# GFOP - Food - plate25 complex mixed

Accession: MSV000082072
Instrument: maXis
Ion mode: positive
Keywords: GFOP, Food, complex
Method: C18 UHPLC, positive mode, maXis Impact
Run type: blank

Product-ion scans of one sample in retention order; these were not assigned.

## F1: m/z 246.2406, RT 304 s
strong (>30%): 246.2416
medium (5-30%): 102.0903 106.0836 180.1734 228.2299
weak (<5%): 184.2017

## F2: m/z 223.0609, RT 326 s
strong (>30%): 207.0314 209.0090
medium (5-30%): 151.0195 169.0347 190.9969 210.0096

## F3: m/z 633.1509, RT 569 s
strong (>30%): 633.1506
medium (5-30%): 223.0623 301.0595 355.0694 356.0701 357.0651
weak (<5%): 73.0473 149.0379 224.0619 225.0586 226.0424 227.0363 266.9964 267.9982 281.0466 283.0456 285.0059 286.0042 287.0056 297.0806 299.0626 300.0597 358.0672 359.0267 359.0632 361.0237 362.0240 371.0984 372.1032 373.0955 375.0789 431.0870

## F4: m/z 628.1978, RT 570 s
strong (>30%): 223.0620 285.0085 299.0596 355.0689 356.0679
medium (5-30%): 73.0473 149.0427 224.0611 225.0418 266.9979 281.0515 282.0521 286.0075 287.0054 297.0783 300.0595 301.0569 341.0176 357.0668 359.0274 360.0276 371.1009 372.0985 373.0827 429.0896 430.0886
weak (<5%): 91.0558 167.0524 207.0312 226.0445 227.0377 267.9995 342.0167 358.0684 361.0255 445.1176

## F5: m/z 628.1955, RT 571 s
strong (>30%): 223.0615 285.0092 299.0593 355.0688 356.0693
medium (5-30%): 224.0635 225.0415 266.9962 281.0488 286.0094 300.0657 301.0575 357.0629 359.0266 360.0230 361.0240 371.0999 372.1031 373.0798 429.0896
weak (<5%): 73.0474 149.0406 167.0537 282.0449 297.0804 341.0144 342.0182 431.0898 625.0358

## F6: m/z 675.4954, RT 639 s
strong (>30%): 577.5187 578.5212
medium (5-30%): 155.0070 239.2336 265.2509 575.5070
weak (<5%): 109.1033 579.5200

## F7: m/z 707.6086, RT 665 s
strong (>30%): 707.6053
medium (5-30%): 705.5876
weak (<5%): 203.0481 705.5153

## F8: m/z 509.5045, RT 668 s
strong (>30%): 254.2450 282.2782
medium (5-30%): 226.2136 253.2596 255.2483 271.2723 272.2776 281.2935 283.2803 299.3047 310.3099 311.3110 507.3294
weak (<5%): 256.2635 284.2841 300.3081 328.3416 509.5009

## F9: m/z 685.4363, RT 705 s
strong (>30%): 685.4363

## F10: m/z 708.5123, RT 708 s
strong (>30%): 495.2670 551.3301 552.3317 607.3910 608.3943 663.4525 664.4537
medium (5-30%): 439.2053 496.2703 553.3374 609.3980 665.4669 687.4688

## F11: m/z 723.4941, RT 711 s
strong (>30%): 685.4359 686.4401
medium (5-30%): 551.3312 603.5293 604.5457 625.5131 663.4510 687.4443 723.4925
weak (<5%): 120.9655 495.2714 552.3233 607.3886 608.4032 626.5176

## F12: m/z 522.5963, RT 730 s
strong (>30%): 522.5981
medium (5-30%): 521.2678

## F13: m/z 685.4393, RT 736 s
strong (>30%): 685.4368
weak (<5%): 685.3600 685.6431

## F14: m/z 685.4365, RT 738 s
strong (>30%): 685.4375
weak (<5%): 684.4391

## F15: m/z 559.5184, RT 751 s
strong (>30%): 559.5165
medium (5-30%): 559.3970
weak (<5%): 559.3350

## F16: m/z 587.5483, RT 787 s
strong (>30%): 587.5474
weak (<5%): 184.8868
